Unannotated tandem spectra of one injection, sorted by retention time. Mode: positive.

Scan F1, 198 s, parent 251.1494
158.959(1.000); 193.124(0.965); 191.019(0.929); 218.044(0.929)
197.059(0.893); 107.046(0.857); 220.083(0.857); 131.080(0.822)
210.098(0.822); 115.052(0.786)

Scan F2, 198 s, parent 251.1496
249.144(1.000); 107.083(0.684); 229.079(0.562); 233.994(0.509)
238.114(0.456); 119.081(0.438); 145.100(0.421); 174.124(0.421)
210.104(0.421); 212.157(0.421)

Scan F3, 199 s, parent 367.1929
365.134(1.000); 251.125(0.089); 365.190(0.061); 291.154(0.035)
293.135(0.029); 309.161(0.027); 225.114(0.025); 191.102(0.025)
268.177(0.025); 195.099(0.024)

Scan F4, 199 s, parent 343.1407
163.074(1.000); 105.032(0.484); 164.078(0.148); 311.128(0.131)
137.056(0.081); 305.138(0.073); 93.047(0.071); 181.048(0.060)
107.050(0.058); 129.071(0.058)

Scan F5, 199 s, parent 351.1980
349.156(1.000); 247.060(0.630); 349.196(0.630); 312.134(0.608)
250.101(0.543); 130.058(0.521); 175.104(0.521); 311.186(0.521)
107.122(0.500); 163.119(0.500)

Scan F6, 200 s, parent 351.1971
291.159(1.000); 349.159(1.000); 221.076(0.800); 106.067(0.772)
271.171(0.772); 151.105(0.686); 257.161(0.686); 310.086(0.686)
349.194(0.686); 116.059(0.657)

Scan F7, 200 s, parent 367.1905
365.134(1.000); 251.122(0.113); 365.188(0.108); 309.164(0.062)
243.097(0.031); 349.152(0.030); 234.122(0.027); 205.087(0.025)
277.106(0.024); 142.939(0.023)

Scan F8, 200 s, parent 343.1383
163.073(1.000); 105.032(0.580); 164.077(0.313); 251.106(0.119)
125.095(0.099); 137.060(0.099); 341.148(0.099); 292.197(0.079)
291.197(0.075); 106.035(0.073)

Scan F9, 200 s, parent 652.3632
337.103(1.000); 338.109(0.272); 365.137(0.169); 337.198(0.161)
335.181(0.134); 339.109(0.134); 339.169(0.126); 641.889(0.122)
644.362(0.122); 241.128(0.114)

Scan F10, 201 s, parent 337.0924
335.181(1.000); 307.139(0.185); 195.052(0.173); 99.081(0.168)
291.174(0.150); 122.039(0.145); 135.089(0.145); 140.037(0.145)
195.099(0.145); 319.206(0.145)

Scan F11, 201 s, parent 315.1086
279.135(1.000); 149.058(0.586); 211.074(0.432); 177.089(0.384)
105.032(0.362); 280.140(0.333); 225.089(0.229); 297.142(0.149)
150.060(0.134); 237.090(0.116)

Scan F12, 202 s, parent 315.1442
149.058(1.000); 279.137(0.998); 211.073(0.633); 177.089(0.541)
105.032(0.385); 225.087(0.278); 280.139(0.260); 237.090(0.188)
199.076(0.156); 212.079(0.154)

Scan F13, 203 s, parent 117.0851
89.057(1.000); 101.064(0.667); 90.060(0.458)

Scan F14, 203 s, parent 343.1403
163.073(1.000); 105.032(0.720); 106.034(0.140); 164.077(0.102)
311.184(0.086); 105.066(0.065); 168.054(0.052); 139.072(0.049)
286.095(0.049); 311.219(0.046)

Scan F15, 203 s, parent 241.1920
239.086(1.000); 163.075(0.937); 239.123(0.402); 141.020(0.386)
121.063(0.323); 105.033(0.315); 223.132(0.299); 239.154(0.299)
207.133(0.236); 208.099(0.228)

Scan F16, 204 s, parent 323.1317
223.085(1.000); 321.166(0.853); 321.108(0.708); 199.079(0.683)
303.157(0.634); 267.262(0.586); 303.077(0.586); 214.906(0.561)
265.103(0.561); 305.103(0.561)

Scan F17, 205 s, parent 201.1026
111.043(1.000); 129.053(0.914); 101.058(0.345); 130.055(0.154)
155.104(0.114); 147.065(0.112); 183.097(0.082); 121.063(0.066)
137.096(0.064); 102.062(0.059)

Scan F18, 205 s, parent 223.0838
149.023(1.000); 177.090(0.825); 219.100(0.725); 201.988(0.700)
109.063(0.675); 135.077(0.650); 181.062(0.650); 205.091(0.625)
99.043(0.600); 172.073(0.575)

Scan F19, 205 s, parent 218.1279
201.111(1.000); 111.042(0.204); 101.060(0.165); 183.099(0.146)
202.110(0.119); 129.053(0.114); 130.058(0.101); 173.078(0.094)
155.067(0.089); 199.091(0.087)

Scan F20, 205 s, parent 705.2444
181.049(1.000); 365.135(0.997); 343.099(0.371); 182.051(0.256)
199.057(0.158); 355.123(0.142); 344.106(0.134); 407.208(0.117)
325.092(0.114); 365.195(0.114)

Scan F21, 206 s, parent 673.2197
181.048(1.000); 343.100(0.279); 182.051(0.149); 199.058(0.136)
331.154(0.103); 163.074(0.062); 149.057(0.055); 325.089(0.055)
313.089(0.050); 137.055(0.042)

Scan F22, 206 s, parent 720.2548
181.047(1.000); 343.098(0.536); 331.154(0.266); 199.058(0.217)
227.108(0.207); 137.056(0.155); 710.401(0.152); 182.049(0.118)
377.197(0.115); 279.175(0.096)

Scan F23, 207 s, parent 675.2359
151.037(1.000); 313.090(0.960); 365.134(0.267); 181.048(0.221)
337.101(0.150); 314.094(0.146); 169.048(0.143); 152.041(0.136)
327.156(0.135); 163.073(0.126)

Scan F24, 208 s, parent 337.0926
335.179(1.000); 335.134(0.339); 125.104(0.286); 277.179(0.286)
261.152(0.241); 283.032(0.241); 107.083(0.232); 133.068(0.232)
249.180(0.232); 95.087(0.223)

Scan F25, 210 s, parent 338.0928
267.230(1.000); 287.174(0.937); 96.041(0.781); 123.014(0.781)
228.113(0.781); 151.061(0.750); 177.087(0.750); 279.135(0.750)
331.951(0.750); 213.093(0.718)

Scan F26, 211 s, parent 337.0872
335.182(1.000); 335.145(0.536); 265.100(0.336); 167.102(0.318)
153.069(0.227); 144.056(0.218); 321.234(0.218); 199.093(0.209)
335.113(0.209); 105.029(0.200)

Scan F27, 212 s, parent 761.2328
181.048(1.000); 343.101(0.424); 182.051(0.226); 401.158(0.166)
344.106(0.121); 138.028(0.099); 219.097(0.096); 402.163(0.096)
419.240(0.094); 155.070(0.090)

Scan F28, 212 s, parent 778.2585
181.048(1.000); 199.057(0.267); 343.101(0.215); 195.114(0.111)
569.327(0.111); 289.084(0.107); 119.085(0.104); 207.071(0.104)
362.216(0.104); 596.839(0.104)

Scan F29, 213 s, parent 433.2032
307.166(1.000); 107.048(0.334); 308.170(0.241); 131.047(0.229)
349.178(0.192); 361.176(0.180); 145.061(0.126); 157.062(0.120)
379.193(0.109); 147.079(0.095)

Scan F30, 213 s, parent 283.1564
107.048(1.000); 189.124(0.358); 147.079(0.136); 108.049(0.112)
133.065(0.107); 190.125(0.107); 265.146(0.097); 243.228(0.091)
281.147(0.073); 224.244(0.070)

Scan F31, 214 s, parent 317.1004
149.058(1.000); 177.089(0.255); 150.063(0.164); 105.032(0.107)
267.088(0.087); 251.089(0.085); 260.091(0.068); 185.036(0.065)
304.107(0.065); 161.014(0.061)

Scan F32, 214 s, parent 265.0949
205.084(1.000); 173.058(0.629); 190.060(0.605); 217.082(0.358)
218.089(0.271); 235.091(0.251); 115.051(0.231); 174.064(0.198)
145.065(0.190); 102.045(0.168)

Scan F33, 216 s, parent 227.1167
163.110(1.000); 209.116(0.322); 135.115(0.265); 181.121(0.190)
145.099(0.183); 107.084(0.117); 210.118(0.102); 149.058(0.097)
164.112(0.086); 119.085(0.077)

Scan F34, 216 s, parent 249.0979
209.018(1.000); 233.140(0.862); 108.052(0.828); 168.106(0.828)
189.081(0.759); 215.077(0.724); 217.085(0.724); 159.963(0.690)
233.116(0.690); 107.048(0.655)

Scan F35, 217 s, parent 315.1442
149.058(1.000); 177.089(0.307); 105.032(0.287); 133.062(0.185)
107.048(0.132); 150.058(0.077); 211.076(0.075); 209.115(0.073)
214.090(0.071); 108.052(0.059)

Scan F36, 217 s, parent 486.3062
147.101(1.000); 103.074(0.934); 129.088(0.711); 173.114(0.579)
217.139(0.540); 191.125(0.513); 483.246(0.474); 255.166(0.408)
469.293(0.395); 165.096(0.355)

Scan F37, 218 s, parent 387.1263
337.107(1.000); 369.131(0.466); 319.095(0.399); 339.121(0.370)
351.120(0.344); 167.067(0.240); 351.210(0.223); 205.063(0.214)
370.132(0.210); 276.076(0.193)

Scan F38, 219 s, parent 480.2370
283.168(1.000); 107.047(0.299); 284.171(0.189); 189.122(0.091)
285.171(0.062); 307.162(0.057); 251.094(0.054); 349.179(0.049)
340.125(0.041); 373.180(0.038)

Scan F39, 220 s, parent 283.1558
107.047(1.000); 147.078(0.146); 133.061(0.126); 189.125(0.108)
135.119(0.086); 281.168(0.086); 281.130(0.075); 216.093(0.066)
187.142(0.064); 149.093(0.062)

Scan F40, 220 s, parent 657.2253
181.047(1.000); 343.100(0.331); 182.051(0.217); 344.097(0.210)
199.054(0.191); 133.062(0.169); 339.156(0.165); 349.198(0.158)
321.146(0.140); 140.042(0.136)

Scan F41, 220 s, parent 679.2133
365.134(1.000); 337.102(0.694); 366.137(0.351); 338.108(0.132)
193.049(0.079); 337.196(0.077); 367.134(0.077); 339.106(0.069)
219.141(0.067); 365.194(0.067)

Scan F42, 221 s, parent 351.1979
349.195(1.000); 107.085(0.430); 151.095(0.430); 247.082(0.344)
177.999(0.290); 210.118(0.290); 123.117(0.280); 221.149(0.280)
265.145(0.280); 113.060(0.269)

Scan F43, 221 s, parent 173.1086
155.105(1.000); 137.094(0.344); 95.084(0.292); 99.043(0.157)
156.107(0.149); 109.099(0.137); 119.085(0.119); 138.097(0.097)
111.080(0.085); 101.060(0.083)

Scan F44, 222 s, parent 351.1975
349.198(1.000); 349.152(0.404); 222.108(0.263); 182.075(0.237)
266.146(0.219); 122.036(0.211); 172.135(0.202); 203.150(0.202)
329.167(0.202); 99.004(0.193)

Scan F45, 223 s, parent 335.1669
149.058(1.000); 150.060(0.889); 105.035(0.709); 333.207(0.472)
145.100(0.431); 258.131(0.431); 274.099(0.389); 197.073(0.347)
227.192(0.347); 137.135(0.333)

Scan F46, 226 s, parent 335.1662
149.056(1.000); 105.033(0.721); 150.060(0.590); 93.072(0.492)
303.304(0.443); 160.049(0.426); 224.056(0.426); 238.090(0.426)
181.063(0.410); 149.096(0.394)

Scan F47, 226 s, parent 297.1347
279.137(1.000); 237.089(0.967); 257.248(0.828); 165.064(0.631)
177.088(0.631); 258.249(0.582); 251.109(0.525); 209.117(0.475)
223.074(0.443); 261.124(0.369)

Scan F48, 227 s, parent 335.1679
149.060(1.000); 150.062(0.512); 105.028(0.230); 313.058(0.195)
167.070(0.190); 115.054(0.184); 305.087(0.161); 333.168(0.155)
135.114(0.144); 177.130(0.144)

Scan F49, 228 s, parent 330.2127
149.058(1.000); 295.187(0.624); 209.115(0.517); 105.034(0.221)
296.193(0.178); 150.062(0.109); 299.077(0.109); 210.119(0.091)
297.192(0.087); 121.100(0.082)

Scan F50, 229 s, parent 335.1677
150.063(1.000); 105.035(0.983); 149.059(0.678); 333.165(0.559)
333.202(0.508); 264.094(0.458); 317.178(0.424); 91.053(0.407)
137.091(0.407); 157.095(0.390)

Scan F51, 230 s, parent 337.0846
335.185(1.000); 267.030(0.454); 295.020(0.302); 105.033(0.294)
291.164(0.227); 151.093(0.210); 201.070(0.210); 135.126(0.202)
175.106(0.202); 292.148(0.193)

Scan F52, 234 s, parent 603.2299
365.134(1.000); 366.140(0.212); 261.109(0.151); 367.141(0.063)
363.212(0.057); 262.108(0.034); 367.196(0.034); 367.095(0.028)
172.089(0.027); 580.108(0.027)

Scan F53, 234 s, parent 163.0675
105.032(1.000); 106.036(0.082); 155.065(0.047); 156.888(0.041)
121.103(0.037); 136.960(0.037); 145.014(0.037)

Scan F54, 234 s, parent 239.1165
163.074(1.000); 105.033(0.708); 164.078(0.108); 106.035(0.049)
177.106(0.037); 101.062(0.036); 237.219(0.035); 203.142(0.032)
209.156(0.032); 110.977(0.031)

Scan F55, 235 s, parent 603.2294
365.136(1.000); 366.137(0.229); 261.108(0.190); 388.144(0.094)
367.137(0.087); 423.182(0.087); 219.117(0.067); 295.161(0.067)
510.593(0.067); 244.190(0.064)

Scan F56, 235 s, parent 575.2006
337.102(1.000); 365.134(0.743); 261.107(0.286); 338.107(0.241)
366.131(0.155); 109.025(0.147); 323.164(0.131); 125.093(0.127)
145.088(0.118); 107.052(0.110)

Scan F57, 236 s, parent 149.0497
105.032(1.000); 147.042(0.349); 106.035(0.341); 91.055(0.206)
130.046(0.167); 97.989(0.151)

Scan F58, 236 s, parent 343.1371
163.073(1.000); 105.032(0.799); 106.035(0.173); 164.078(0.158)
309.208(0.136); 155.101(0.093); 154.116(0.065); 207.128(0.065)
202.069(0.063); 250.119(0.060)

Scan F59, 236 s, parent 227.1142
149.058(1.000); 105.033(0.654); 97.100(0.465); 125.094(0.456)
109.101(0.416); 135.080(0.317); 208.102(0.317); 193.121(0.297)
91.052(0.257); 131.089(0.257)

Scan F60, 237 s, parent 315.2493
149.058(1.000); 177.089(0.529); 212.199(0.508); 105.032(0.324)
150.062(0.177); 313.158(0.113); 154.094(0.083); 120.847(0.080)
125.062(0.080); 256.228(0.080)

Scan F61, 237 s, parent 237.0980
163.074(1.000); 105.033(0.440); 164.077(0.083); 219.146(0.083)
220.132(0.065); 235.175(0.061); 197.014(0.057); 119.072(0.054)
133.017(0.054); 170.104(0.054)

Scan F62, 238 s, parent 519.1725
301.100(1.000); 483.249(0.850); 421.212(0.700); 207.097(0.625)
437.239(0.625); 163.069(0.600); 278.169(0.600); 392.697(0.600)
463.249(0.600); 261.108(0.575)

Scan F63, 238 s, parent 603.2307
365.135(1.000); 261.108(0.402); 366.137(0.269); 163.072(0.053)
262.116(0.052); 197.009(0.050); 367.116(0.047); 175.077(0.038)
365.192(0.036); 229.159(0.032)

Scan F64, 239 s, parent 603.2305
365.133(1.000); 366.137(0.321); 261.108(0.289); 367.147(0.066)
262.114(0.039); 368.142(0.038); 419.157(0.038); 387.145(0.037)
144.077(0.032); 310.114(0.029)

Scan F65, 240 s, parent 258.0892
163.074(1.000); 105.032(0.429); 239.126(0.314); 240.128(0.156)
164.077(0.127); 106.038(0.029); 241.137(0.027); 179.000(0.026)
160.992(0.022)

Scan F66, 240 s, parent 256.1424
163.074(1.000); 105.032(0.166); 164.077(0.128); 106.037(0.038)
240.134(0.031); 177.082(0.026); 160.988(0.022)

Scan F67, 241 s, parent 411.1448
261.107(1.000); 268.213(0.632); 142.075(0.491); 249.152(0.491)
351.132(0.491); 167.141(0.474); 285.103(0.456); 211.174(0.439)
243.061(0.439); 272.121(0.439)

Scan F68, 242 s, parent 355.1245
236.079(1.000); 155.069(0.145); 273.060(0.106); 145.014(0.082)
291.073(0.070); 163.026(0.054); 237.080(0.050); 111.042(0.045)
236.121(0.039); 214.082(0.036)

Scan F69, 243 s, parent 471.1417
261.108(1.000); 287.157(0.238); 155.070(0.230); 395.199(0.222)
217.132(0.206); 301.130(0.206); 175.006(0.198); 207.097(0.198)
121.103(0.191); 172.049(0.191)

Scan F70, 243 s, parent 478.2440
163.074(1.000); 239.126(0.909); 105.032(0.513); 117.088(0.386)
240.127(0.286); 164.075(0.239); 201.107(0.100); 135.038(0.083)
155.064(0.083); 236.075(0.083)

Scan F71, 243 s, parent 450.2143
433.206(1.000); 434.208(0.198); 155.069(0.106); 435.210(0.058)
111.042(0.057); 156.072(0.034); 127.074(0.029); 227.125(0.024)
137.059(0.022); 413.217(0.021)

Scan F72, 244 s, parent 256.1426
163.074(1.000); 105.032(0.153); 164.077(0.128); 117.090(0.069)
239.128(0.033); 178.999(0.022); 123.041(0.021)

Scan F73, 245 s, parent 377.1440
258.100(1.000); 105.029(0.138); 295.087(0.116); 283.152(0.113)
359.248(0.102); 229.072(0.098); 247.091(0.098); 249.108(0.098)
259.106(0.095); 141.119(0.091)

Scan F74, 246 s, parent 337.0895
335.214(1.000); 99.043(0.800); 159.112(0.775); 335.181(0.750)
100.045(0.675); 334.692(0.625); 290.272(0.575); 329.125(0.575)
183.101(0.550); 219.111(0.550)

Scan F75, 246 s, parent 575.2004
337.102(1.000); 365.134(0.291); 261.107(0.262); 262.107(0.221)
338.103(0.191); 366.138(0.162); 313.175(0.088); 337.188(0.088)
310.219(0.085); 105.064(0.079)

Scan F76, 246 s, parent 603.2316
365.135(1.000); 261.107(0.370); 366.136(0.367); 243.146(0.081)
259.158(0.081); 367.135(0.076); 131.087(0.073); 262.106(0.073)
107.087(0.069); 343.165(0.069)

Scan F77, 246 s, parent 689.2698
149.093(1.000); 277.218(0.827); 163.077(0.741); 349.197(0.724)
348.276(0.638); 484.270(0.569); 526.909(0.534); 191.104(0.517)
195.108(0.517); 651.324(0.517)

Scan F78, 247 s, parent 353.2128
351.208(1.000); 289.108(0.365); 243.138(0.182); 131.082(0.176)
136.052(0.169); 276.128(0.169); 300.113(0.169); 322.117(0.169)
338.156(0.169); 335.221(0.162)

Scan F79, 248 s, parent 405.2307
387.237(1.000); 245.137(0.256); 388.240(0.247); 369.225(0.225)
227.125(0.156); 217.142(0.127); 189.110(0.071); 171.100(0.060)
370.225(0.051); 143.106(0.048)

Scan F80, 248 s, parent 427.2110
425.243(1.000); 389.239(0.578); 171.047(0.531); 425.214(0.531)
269.093(0.516); 295.186(0.500); 109.068(0.484); 387.201(0.484)
193.077(0.453); 107.085(0.391)

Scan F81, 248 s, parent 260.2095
106.083(1.000); 199.167(1.000); 257.949(0.314); 155.068(0.291)
161.094(0.291); 163.074(0.291); 128.059(0.279); 153.052(0.279)
199.076(0.279); 151.032(0.267)

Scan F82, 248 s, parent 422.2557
387.236(1.000); 245.136(0.420); 388.238(0.302); 369.221(0.259)
217.143(0.194); 246.141(0.154); 261.111(0.133); 189.112(0.130)
389.228(0.123); 384.300(0.111)

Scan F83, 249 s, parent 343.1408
163.074(1.000); 105.032(0.595); 164.077(0.217); 258.103(0.115)
237.134(0.077); 106.038(0.069); 183.134(0.063); 209.142(0.063)
309.211(0.061); 158.078(0.058)

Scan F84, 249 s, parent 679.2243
365.132(1.000); 337.102(0.513); 338.104(0.207); 366.137(0.173)
133.100(0.096); 347.235(0.087); 585.084(0.078); 289.842(0.069)
353.229(0.067); 399.242(0.067)

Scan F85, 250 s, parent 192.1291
119.048(1.000); 91.053(0.157); 183.847(0.066); 177.127(0.063)
131.084(0.061); 137.128(0.061); 158.066(0.061); 161.061(0.061)
190.124(0.061); 135.119(0.056)

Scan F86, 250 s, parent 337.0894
335.217(1.000); 335.174(0.432); 314.161(0.341); 151.095(0.330)
159.110(0.307); 201.132(0.307); 285.180(0.307); 143.000(0.296)
304.701(0.296); 307.090(0.296)

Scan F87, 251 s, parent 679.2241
365.134(1.000); 337.101(0.345); 366.137(0.271); 163.072(0.071)
338.111(0.071); 119.085(0.064); 137.074(0.059); 367.141(0.057)
477.282(0.055); 599.547(0.053)

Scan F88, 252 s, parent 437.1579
377.157(1.000); 435.273(0.337); 208.074(0.262); 267.156(0.214)
435.236(0.214); 317.135(0.171); 401.212(0.171); 378.147(0.166)
434.724(0.166); 249.146(0.144)

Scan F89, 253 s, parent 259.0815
257.245(1.000); 164.079(0.815); 227.130(0.593); 105.032(0.574)
247.079(0.500); 171.084(0.481); 231.090(0.463); 245.068(0.426)
103.076(0.407); 123.120(0.407)

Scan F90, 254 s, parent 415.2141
227.126(1.000); 261.111(0.524); 171.101(0.432); 125.095(0.393)
259.092(0.248); 397.226(0.199); 107.083(0.194); 189.112(0.180)
228.130(0.180); 127.111(0.165)

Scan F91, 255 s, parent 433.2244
245.137(1.000); 227.126(0.917); 415.232(0.710); 397.221(0.461)
416.233(0.265); 228.128(0.171); 246.141(0.164); 125.094(0.160)
171.099(0.121); 398.226(0.115)

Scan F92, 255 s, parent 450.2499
245.137(1.000); 415.231(0.495); 227.127(0.267); 397.222(0.233)
246.141(0.196); 398.235(0.144); 433.204(0.123); 125.092(0.115)
189.109(0.105); 416.241(0.105)

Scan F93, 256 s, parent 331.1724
149.058(1.000); 105.031(0.238); 177.087(0.231); 226.212(0.151)
150.062(0.128); 314.263(0.071); 316.120(0.066); 236.070(0.064)
293.213(0.064); 321.690(0.064)

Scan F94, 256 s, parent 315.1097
149.058(1.000); 105.032(0.326); 177.088(0.255); 189.122(0.146)
283.167(0.125); 106.034(0.093); 127.111(0.085); 150.060(0.074)
109.102(0.069); 154.094(0.069)

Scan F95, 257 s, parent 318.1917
107.048(1.000); 283.167(0.390); 189.125(0.312); 284.171(0.131)
177.087(0.114); 149.060(0.105); 178.093(0.098); 147.078(0.093)
188.076(0.086); 277.225(0.067)

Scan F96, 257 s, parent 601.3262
283.168(1.000); 107.048(0.571); 284.170(0.245); 189.126(0.166)
365.133(0.074); 108.051(0.045); 133.063(0.044); 147.079(0.042)
261.108(0.040); 285.172(0.038)

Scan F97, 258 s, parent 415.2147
227.125(1.000); 397.219(0.418); 171.097(0.271); 189.111(0.234)
125.096(0.169); 97.101(0.138); 172.106(0.120); 377.262(0.114)
398.224(0.114); 235.130(0.111)

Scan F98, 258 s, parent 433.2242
415.231(1.000); 227.126(0.730); 245.137(0.503); 397.221(0.320)
416.235(0.205); 228.130(0.102); 171.099(0.101); 398.223(0.086)
125.096(0.080); 107.083(0.062)

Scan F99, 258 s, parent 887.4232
455.222(1.000); 456.226(0.384); 151.073(0.213); 457.207(0.127)
450.266(0.123); 131.081(0.112); 461.014(0.108); 277.093(0.104)
471.196(0.104); 775.284(0.104)

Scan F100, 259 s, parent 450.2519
415.228(1.000); 227.124(0.417); 245.139(0.339); 397.213(0.217)
416.236(0.157); 398.219(0.100); 242.150(0.078); 264.104(0.067)
228.129(0.062); 229.134(0.062)

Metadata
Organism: Homo sapiens
Acquired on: maXis
Run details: material: skin swab
Study: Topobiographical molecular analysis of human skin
